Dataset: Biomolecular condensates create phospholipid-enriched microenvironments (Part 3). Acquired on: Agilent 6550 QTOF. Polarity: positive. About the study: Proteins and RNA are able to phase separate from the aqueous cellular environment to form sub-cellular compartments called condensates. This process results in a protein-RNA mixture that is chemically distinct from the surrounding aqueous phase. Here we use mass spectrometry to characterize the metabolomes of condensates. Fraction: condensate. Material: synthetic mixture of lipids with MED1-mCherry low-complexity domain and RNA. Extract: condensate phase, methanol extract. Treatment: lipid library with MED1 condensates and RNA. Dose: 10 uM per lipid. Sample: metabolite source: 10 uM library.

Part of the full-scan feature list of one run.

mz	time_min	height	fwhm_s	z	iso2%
247.170	26.57	1.1e4	38	-	-
232.156	26.57	1.1e4	38	-	-
115.040	26.60	4.7e4	38	-	-
123.081	26.60	1.3e4	38	-	-
102.092	26.60	1.2e4	38	-	-
266.184	26.62	1.3e4	38	-	-
198.158	26.62	1.2e4	38	-	-
199.097	26.62	1.0e4	38	-	-
165.085	26.66	5.2e4	7	-	-
315.133	26.66	3.7e4	7	-	-
261.103	26.66	2.9e4	7	-	-
331.094	26.66	2.9e4	7	-	-
313.188	26.66	2.9e4	7	-	-
255.153	26.66	2.3e4	7	-	-
46.060	26.66	2.2e4	7	-	-
261.236	26.66	1.6e4	7	-	-
384.254	26.66	1.6e4	7	-	-
179.100	26.66	1.4e4	7	-	-
279.262	26.66	1.4e4	7	-	-
292.193	26.66	1.3e4	7	-	-
201.106	26.66	1.3e4	7	-	-
275.159	26.66	1.2e4	7	-	-
247.088	26.66	1.1e4	7	-	-
173.082	26.66	1.1e4	7	-	-
190.101	26.66	1.1e4	7	-	-
111.075	26.66	1.0e4	7	-	-
264.237	26.66	9.8e3	7	-	-
281.204	26.66	9.0e3	7	-	-
283.196	26.68	4.4e4	7	1	-
238.219	26.68	4.2e4	7	-	-
370.251	26.68	3.8e4	7	1	-
328.206	26.68	3.1e4	7	-	-
220.136	26.68	2.5e4	7	-	-
163.069	26.68	2.4e4	7	-	-
282.273	26.68	2.2e4	7	-	-
214.085	26.68	1.8e4	7	-	-
269.242	26.68	1.8e4	7	-	-
219.097	26.68	1.8e4	7	-	-
179.065	26.68	1.7e4	7	-	-
132.060	26.68	1.6e4	7	-	-
123.039	26.68	1.6e4	7	-	-
210.115	26.68	1.6e4	7	-	-
365.160	26.68	1.5e4	7	-	-
314.090	26.68	1.4e4	7	-	-
256.185	26.68	1.3e4	7	-	-
281.169	26.68	1.3e4	7	-	-
229.082	26.68	1.2e4	7	-	-
249.140	26.68	1.2e4	7	-	-
245.183	26.68	1.2e4	7	-	-
121.045	26.68	9.9e3	7	-	-
253.240	26.68	9.8e3	7	-	-
270.137	26.68	9.1e3	7	-	-
159.096	26.68	8.7e3	4	-	-
118.081	26.70	6.2e4	7	-	-
255.117	26.70	5.1e4	7	-	-
335.227	26.70	4.6e4	7	1	-
267.153	26.70	4.1e4	7	-	-
295.098	26.70	3.9e4	7	-	-
141.085	26.70	3.6e4	7	-	-
107.044	26.70	3.3e4	7	-	-
338.227	26.70	2.9e4	7	-	-
333.161	26.70	2.4e4	7	-	-
183.096	26.70	2.1e4	7	-	-
270.200	26.70	1.9e4	7	-	-
207.168	26.70	1.6e4	7	-	-
109.096	26.70	1.6e4	7	-	-
233.184	26.70	1.4e4	7	-	-
179.137	26.70	1.1e4	7	-	-
181.153	26.70	1.1e4	7	-	-
211.163	26.70	1.1e4	6	-	-
163.105	26.70	1.1e4	7	-	-
228.226	26.70	1.0e4	7	-	-
122.091	26.70	9.2e3	7	-	-
137.090	26.70	9.0e3	7	-	-
344.204	26.70	8.3e3	7	-	-
253.138	26.71	6.9e4	7	-	-
383.249	26.71	6.7e4	7	-	-
346.004	26.71	4.1e4	7	-	-
155.065	26.71	3.3e4	7	-	-
322.232	26.71	2.6e4	7	-	-
342.221	26.71	2.4e4	7	-	-
95.080	26.71	2.0e4	7	-	-
255.226	26.71	1.9e4	7	-	-
153.085	26.71	1.7e4	7	-	-
287.230	26.71	1.6e4	7	-	-
280.157	26.71	1.5e4	7	-	-
236.091	26.71	1.5e4	7	-	-
253.209	26.71	1.2e4	7	-	-
268.222	26.71	1.2e4	7	-	-
167.101	26.71	1.1e4	7	-	-
339.225	26.71	1.1e4	55	-	-
229.173	26.71	1.0e4	14	-	-
313.140	26.71	1.0e4	7	-	-
199.090	26.71	9.8e3	6	-	-
143.101	26.71	9.6e3	7	-	-
303.263	26.71	9.4e3	7	-	-
211.198	26.71	9.3e3	7	-	-
386.250	26.71	8.5e3	7	-	-
369.240	26.75	5.6e4	66	-	-
370.259	26.75	3.7e4	66	-	-
162.100	26.75	3.2e4	66	-	-
349.143	26.75	3.1e4	54	-	-
338.234	26.75	2.9e4	66	-	-
322.239	26.75	2.7e4	66	-	-
270.207	26.75	1.9e4	66	-	-
384.260	26.75	1.7e4	63	-	-
264.244	26.75	1.1e4	66	-	-
253.247	26.75	9.8e3	12	-	-
243.170	26.75	8.9e3	7	-	-
291.197	26.78	6.0e4	66	-	-
227.202	26.78	2.5e4	66	-	-
303.201	26.78	2.0e4	66	-	-
123.045	26.78	1.7e4	66	-	-
247.206	26.78	1.5e4	66	-	-
365.167	26.78	1.4e4	45	-	-
265.215	26.78	1.4e4	66	-	-
930.191	26.78	8.7e3	5	-	-
224.210	26.80	6.9e4	66	-	-
351.229	26.80	6.8e4	66	1	-
265.181	26.80	6.0e4	66	-	-
165.092	26.80	5.2e4	66	-	-
315.140	26.80	3.8e4	21	-	-
163.040	26.80	3.5e4	66	-	-
219.174	26.80	3.4e4	66	-	-
363.158	26.80	2.9e4	59	-	-
359.086	26.80	2.5e4	56	-	-
153.092	26.80	1.9e4	66	-	-
287.237	26.80	1.6e4	66	-	-
347.070	26.80	1.6e4	44	-	-
217.122	26.80	1.4e4	66	-	-
242.176	26.80	1.3e4	66	-	-
228.233	26.80	1.2e4	66	-	-
217.159	26.80	9.1e3	5	-	-
238.144	26.81	5.9e4	66	-	-
115.040	26.81	5.2e4	66	-	-
346.011	26.81	4.3e4	66	-	-
249.186	26.81	4.0e4	66	-	-
249.222	26.81	3.9e4	66	-	-
265.254	26.81	3.3e4	66	-	-
299.163	26.81	2.5e4	66	-	-
205.087	26.81	2.4e4	66	-	-
247.131	26.81	2.3e4	66	-	-
219.104	26.81	2.0e4	22	-	-
210.122	26.81	1.8e4	66	-	-
291.230	26.81	1.5e4	57	-	-
240.168	26.81	1.4e4	66	-	-
371.261	26.81	1.2e4	61	-	-
211.206	26.81	1.1e4	21	-	-
239.234	26.81	9.7e3	22	-	-
159.103	26.81	9.1e3	9	-	-
327.079	26.81	9.0e3	15	-	-
209.154	26.83	5.3e4	66	-	-
296.218	26.83	3.5e4	66	-	-
227.160	26.83	2.9e4	66	-	-
282.280	26.83	2.5e4	66	-	-
46.065	26.83	2.4e4	66	-	-
205.160	26.83	2.3e4	66	-	-
344.116	26.83	2.3e4	66	-	-
420.333	26.83	2.1e4	66	-	-
213.186	26.83	2.1e4	66	-	-
241.146	26.83	1.0e4	37	-	-
261.186	26.83	9.5e3	31	-	-
269.140	26.86	5.7e4	66	-	-
263.238	26.86	4.6e4	66	-	-
241.217	26.86	2.5e4	66	-	-
187.097	26.86	2.4e4	66	-	-
155.107	26.86	1.7e4	66	-	-
175.112	26.86	1.7e4	66	-	-
199.097	26.86	1.1e4	22	-	-
247.170	26.86	9.7e3	12	-	-
245.190	26.88	1.4e4	66	-	-
292.200	26.88	1.4e4	66	-	-
163.112	26.88	1.2e4	66	-	-
143.107	26.88	9.8e3	22	-	-
121.052	26.88	9.0e3	5	-	-
118.087	26.90	6.4e4	66	-	-
213.149	26.90	2.3e4	66	-	-
289.250	26.90	1.7e4	66	-	-
268.229	26.90	1.2e4	66	-	-
191.144	26.90	9.5e3	21	-	-
249.147	26.91	1.1e4	66	-	-
270.144	26.91	1.0e4	26	-	-
279.193	26.95	4.4e4	66	-	-
195.103	26.95	3.4e4	66	-	-
358.224	26.95	1.5e4	66	-	-
251.129	26.95	1.3e4	46	-	-
223.098	26.95	1.1e4	17	-	-
177.057	26.95	9.8e3	21	-	-
930.191	26.96	9.0e3	7	-	-
197.119	26.98	1.1e4	57	-	-
215.164	26.98	9.2e3	21	-	-
155.071	27.00	3.4e4	66	-	-
269.209	27.00	1.1e4	25	-	-
323.186	27.01	2.4e4	66	-	-
181.051	27.01	2.4e4	66	-	-
269.248	27.01	1.9e4	66	-	-
195.139	27.01	1.9e4	66	-	-
233.191	27.01	1.5e4	66	-	-
281.175	27.01	1.4e4	66	-	-
133.051	27.01	1.1e4	22	-	-
